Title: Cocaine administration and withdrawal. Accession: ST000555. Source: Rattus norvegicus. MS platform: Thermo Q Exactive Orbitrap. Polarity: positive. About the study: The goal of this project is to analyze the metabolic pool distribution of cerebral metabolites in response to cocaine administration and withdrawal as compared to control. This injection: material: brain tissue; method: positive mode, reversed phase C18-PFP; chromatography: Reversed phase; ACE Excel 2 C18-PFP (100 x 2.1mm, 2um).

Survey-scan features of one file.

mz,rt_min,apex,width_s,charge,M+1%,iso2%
977.4,4.31,4.3e5,3,-,-,-
966.3,4.31,1.8e5,3,-,-,-
198.1,4.32,1.7e5,3,-,-,-
538.0,4.33,2.0e5,3,-,-,-
552.6,4.34,2.5e5,2,-,-,-
394.3,4.34,1.7e5,2,1,25,-
567.3,4.36,2.2e5,3,-,-,-
596.7,4.40,2.2e5,2,-,-,-
914.6,4.40,2.0e5,4,1,20,-
921.9,4.40,1.4e5,2,-,-,-
909.0,4.41,2.6e5,2,-,-,-
919.8,4.41,1.7e5,3,-,-,-
976.8,4.41,1.4e5,6,1,47,-
611.3,4.41,2.1e5,2,-,-,-
920.6,4.41,1.8e5,3,-,-,-
982.4,4.45,1.9e5,2,1,41,-
971.0,4.45,1.6e5,3,1,29,-
976.5,4.45,1.4e5,2,1,95,-
798.3,4.50,2.9e5,2,1,12,-
803.8,4.50,1.4e5,4,1,67,-
242.0,4.51,1.9e6,2,1,15,6
225.2,4.51,9.5e5,2,-,-,-
256.8,4.51,2.5e5,2,1,14,8
797.8,4.51,1.5e5,4,-,-,-
803.5,4.51,1.5e5,3,1,64,-
256.1,4.51,1.4e5,2,-,-,-
227.1,4.52,3.4e5,2,1,16,-
226.1,4.53,1.0e6,2,-,-,-
209.2,4.53,3.8e5,2,-,-,-
199.2,4.53,2.8e5,2,1,23,-
322.3,4.54,6.1e5,2,1,19,3
95.9,4.58,2.3e5,5,-,-,-
408.3,4.60,1.2e6,2,1,23,3
256.0,4.73,3.4e5,2,1,17,-
239.2,4.73,1.9e5,2,1,20,9
158.2,4.75,4.8e5,2,1,11,-
95.4,4.76,1.5e5,4,-,-,-
396.1,4.76,1.5e5,2,-,-,-
279.2,4.80,2.1e5,2,1,18,-
95.9,4.82,2.1e5,5,-,-,-
983.7,4.84,2.4e5,3,-,-,-
948.5,4.84,1.6e5,4,1,67,-
944.4,4.84,1.4e5,2,-,-,-
979.1,4.84,1.4e5,5,-,-,-
913.6,4.84,1.4e5,2,-,-,-
922.0,4.84,3.2e5,2,-,-,-
952.8,4.84,2.9e5,2,-,-,-
989.3,4.84,2.9e5,4,-,-,-
926.7,4.84,2.7e5,4,1,26,-
982.8,4.84,2.1e5,2,-,-,-
933.7,4.84,1.9e5,3,-,-,-
985.5,4.84,1.9e5,5,1,78,-
942.0,4.84,1.8e5,2,-,-,-
918.5,4.84,1.8e5,3,-,-,-
964.4,4.84,1.8e5,4,1,38,-
923.5,4.84,1.5e5,3,-,-,-
903.5,4.84,1.5e5,3,-,-,-
970.1,4.84,1.4e5,2,-,-,-
880.5,4.84,1.4e5,3,-,-,-
980.9,4.85,3.6e5,2,1,34,-
997.2,4.85,1.9e5,2,-,-,-
877.5,4.85,1.9e5,2,-,-,-
994.2,4.85,1.7e5,3,-,-,-
967.5,4.85,1.5e5,4,-,-,-
979.7,4.85,1.5e5,3,-,-,-
950.7,4.85,1.4e5,2,-,-,-
895.9,4.86,1.6e5,3,-,-,-
879.0,4.87,2.7e5,3,-,-,-
990.5,4.87,2.1e5,4,-,-,-
925.4,4.87,1.9e5,2,-,-,-
803.4,4.87,1.5e5,3,-,-,-
781.1,4.88,2.3e5,2,-,-,-
827.1,4.88,1.9e5,3,-,-,-
225.2,4.88,5.1e5,2,1,14,-
906.9,4.88,2.0e5,3,-,-,-
911.5,4.88,1.6e5,3,-,-,-
874.7,4.88,1.4e5,2,-,-,-
826.8,4.89,2.1e5,3,1,50,18
937.2,4.89,2.0e5,3,1,42,-
935.1,4.90,2.7e5,3,-,-,-
852.3,4.90,1.4e5,2,-,-,-
209.2,4.97,6.0e5,2,1,18,-
468.1,5.00,2.9e5,2,1,26,7
963.5,5.00,2.5e5,5,-,-,-
95.7,5.06,1.5e5,5,-,-,-
306.2,5.08,5.7e6,2,1,16,2
311.3,5.08,6.5e5,2,1,21,-
289.1,5.09,1.1e6,2,1,20,-
288.3,5.09,2.8e5,2,-,-,-
540.2,5.11,3.5e5,3,1,31,7
341.8,5.12,3.5e5,1,1,22,-
164.9,5.12,1.4e5,24,-,-,-
354.2,5.16,1.5e5,2,1,31,-
324.4,5.16,1.6e6,2,1,25,4
346.3,5.16,2.1e5,2,-,-,-
332.0,5.19,3.0e5,2,1,25,-
337.3,5.19,2.0e5,2,1,23,-
87.1,5.22,5.2e5,23,-,-,-
284.0,5.24,1.7e5,2,1,24,-
96.0,5.25,1.5e5,3,-,-,-
378.2,5.26,1.5e7,2,1,21,4
361.1,5.26,4.8e6,2,1,20,3
383.3,5.26,2.2e6,2,1,20,3
360.4,5.26,5.2e5,3,-,-,-
329.9,5.26,2.7e5,2,-,-,-
313.1,5.26,1.5e5,2,-,-,-
279.1,5.28,3.9e5,3,1,17,-
334.1,5.28,1.6e5,2,-,-,-
301.2,5.28,1.4e5,3,1,30,-
102.2,5.32,4.0e5,7,1,12,-
290.1,5.34,1.9e5,3,1,26,-
198.8,5.36,2.6e5,24,-,-,-
450.2,5.39,1.9e7,2,1,24,4
433.2,5.39,6.3e6,2,1,26,4
455.4,5.39,4.6e6,2,1,27,5
492.1,5.39,2.6e5,2,1,29,-
533.6,5.39,1.9e5,4,1,28,-
236.3,5.39,1.5e5,2,-,-,-
394.2,5.47,1.8e5,2,1,30,-
520.4,5.47,1.5e5,2,-,-,-
522.3,5.49,1.4e7,2,1,27,5
505.2,5.49,3.8e6,2,1,30,7
527.4,5.49,3.8e6,2,1,32,7
504.6,5.49,6.2e5,3,-,-,-
564.1,5.49,2.2e5,2,1,36,29
605.6,5.49,1.6e5,2,-,-,-
281.2,5.49,1.5e5,3,-,-,-
370.2,5.50,1.8e5,1,-,-,-
396.1,5.56,5.0e5,2,1,22,-
634.2,5.56,2.3e5,7,1,53,-
401.4,5.56,1.5e5,2,1,33,-
636.2,5.57,1.8e5,2,1,30,27
594.3,5.58,1.2e7,2,1,31,7
599.5,5.58,2.5e6,2,1,34,8
577.2,5.58,1.9e6,2,1,30,7
480.3,5.58,2.2e5,2,1,26,-
320.2,5.58,1.7e5,2,1,27,-
372.2,5.59,3.9e5,2,1,25,-
377.4,5.59,1.7e5,2,-,-,-
576.5,5.59,1.6e5,2,-,-,-
656.3,5.62,1.8e5,7,1,44,-
160.9,5.65,1.7e5,29,-,-,-
690.2,5.66,1.5e5,8,1,46,-
666.4,5.67,5.9e6,2,1,35,9
671.6,5.67,1.8e6,2,1,38,10
718.3,5.67,2.4e5,4,1,42,18
649.2,5.67,7.2e5,2,1,36,7
348.1,5.68,2.8e5,2,1,20,-
353.4,5.68,1.4e5,2,1,26,-
374.1,5.72,9.2e5,2,1,22,6
379.4,5.72,3.0e5,2,1,21,-
348.2,5.73,1.4e5,2,-,-,-
538.3,5.76,1.7e5,4,-,-,-
738.4,5.77,1.2e6,2,1,38,14
378.3,5.77,4.5e5,2,-,-,-
743.7,5.77,2.1e5,2,1,57,25
380.8,5.77,1.6e5,2,-,-,-
634.2,5.85,1.7e5,5,1,45,-
810.4,5.86,2.9e5,2,1,42,11
414.3,5.86,1.8e5,2,1,39,-
716.3,5.89,1.6e5,4,1,43,15
391.1,5.89,1.5e5,2,1,20,-
610.2,5.90,3.0e5,6,-,-,-
376.1,5.91,5.7e5,2,1,21,-
632.3,5.91,1.9e5,8,1,54,-
381.4,5.91,1.5e5,3,1,27,-
198.9,5.96,1.8e5,5,-,-,-
417.4,5.97,5.5e5,2,1,23,5
811.0,5.98,6.3e6,3,1,50,13
810.1,5.98,1.1e6,2,-,-,-
454.0,5.98,3.4e5,3,1,35,12
395.2,5.99,1.3e7,2,1,22,4
807.0,5.99,6.8e6,3,-,-,-
411.4,5.99,6.6e5,4,-,-,-
619.4,5.99,3.6e5,2,-,-,-
802.0,5.99,2.0e5,2,-,-,-
265.0,5.99,1.5e5,2,-,-,-
409.7,5.99,1.5e5,3,-,-,-
185.1,5.99,1.4e5,3,-,-,-
805.2,6.00,2.4e7,2,-,-,-
394.6,6.00,1.6e6,2,-,-,-
411.7,6.00,1.1e6,3,1,14,3
808.6,6.00,4.9e5,3,1,68,-
819.3,6.00,3.2e5,2,1,46,-
802.5,6.00,2.5e5,3,-,-,-
410.3,6.00,2.1e5,3,-,-,-
818.5,6.00,2.1e5,3,-,-,-
495.7,6.00,1.9e5,2,1,36,-
826.6,6.00,1.5e5,2,1,81,-
623.5,6.00,3.4e6,2,-,-,-
624.6,6.00,2.8e6,2,1,57,14
620.3,6.00,6.4e5,2,-,-,-
621.2,6.00,5.9e5,2,-,-,-
803.0,6.00,4.5e5,4,-,-,-
819.9,6.00,3.6e5,2,-,-,-
896.9,6.00,2.3e5,2,1,90,-
742.4,6.00,1.7e5,2,1,65,-
899.9,6.00,1.5e5,1,-,-,-
626.1,6.01,7.8e5,3,-,-,-
622.5,6.01,5.2e5,2,-,-,-
503.2,6.01,4.9e5,2,1,19,-
427.3,6.01,2.9e5,2,-,-,-
505.3,6.01,2.5e5,2,1,42,-
507.3,6.01,2.4e5,2,1,19,13
426.3,6.01,2.3e5,2,-,-,-
687.8,6.01,1.7e5,2,-,-,-
690.1,6.01,1.5e5,4,1,57,-
428.3,6.01,1.4e5,2,-,-,-
694.7,6.01,1.4e5,2,-,-,-
207.9,6.03,2.0e5,4,-,-,-
173.0,6.04,1.2e6,4,-,-,-
204.8,6.04,1.2e6,3,-,-,-
175.0,6.04,7.2e5,3,-,-,-
328.7,6.04,5.5e5,3,-,-,-
330.8,6.04,5.2e5,4,1,25,-
326.7,6.04,5.2e5,3,-,-,-
177.0,6.04,4.2e5,3,-,-,-
206.1,6.04,2.6e5,4,-,-,-
204.1,6.04,2.3e5,4,-,-,-
288.7,6.04,1.6e5,4,-,-,-
206.8,6.04,6.4e5,3,-,-,-
208.7,6.04,4.4e5,4,1,11,8
161.0,6.04,3.2e5,3,-,-,-
332.7,6.04,2.5e5,3,1,23,-
329.9,6.04,2.2e5,4,-,-,-
256.8,6.04,2.0e5,2,1,14,20
268.7,6.04,1.8e5,15,-,-,-
176.1,6.04,1.7e5,4,-,-,-
610.2,6.05,2.9e5,5,1,39,-
200.8,6.06,1.5e5,18,-,-,-
608.3,6.06,3.0e5,10,1,55,-
660.3,6.14,3.2e5,5,1,44,-
659.3,6.14,1.7e5,4,-,-,-
532.1,6.15,3.8e5,5,1,34,13
96.8,6.18,3.5e5,8,-,-,-
282.6,6.18,2.7e5,15,-,-,-
145.2,6.18,1.5e5,27,-,-,-
636.2,6.22,4.7e5,4,1,33,14
186.9,6.22,4.0e5,5,-,-,-
658.2,6.24,3.4e5,4,-,-,-
181.0,6.27,5.2e5,14,-,-,-
204.8,6.27,4.1e5,2,-,-,-
139.1,6.27,3.3e5,5,1,6,-
206.7,6.27,2.2e5,2,-,-,-
153.1,6.27,1.8e5,5,-,-,-
175.0,6.27,1.8e5,2,-,-,-
208.8,6.27,1.4e5,2,-,-,-
164.9,6.28,4.1e5,9,-,-,-
198.9,6.28,3.4e5,19,-,-,-
180.3,6.28,2.2e5,12,-,-,-
125.1,6.29,2.3e5,5,1,10,-
196.8,6.30,5.0e5,9,-,-,-
182.0,6.30,4.1e5,5,1,16,-
198.1,6.30,1.7e5,9,-,-,-
195.2,6.31,3.3e5,10,-,-,-
195.8,6.32,2.1e6,9,-,-,-
164.2,6.32,1.5e5,13,-,-,-
96.8,6.33,1.1e6,11,1,4,-
96.0,6.33,1.9e5,10,-,-,-
209.8,6.54,1.9e5,33,-,-,-
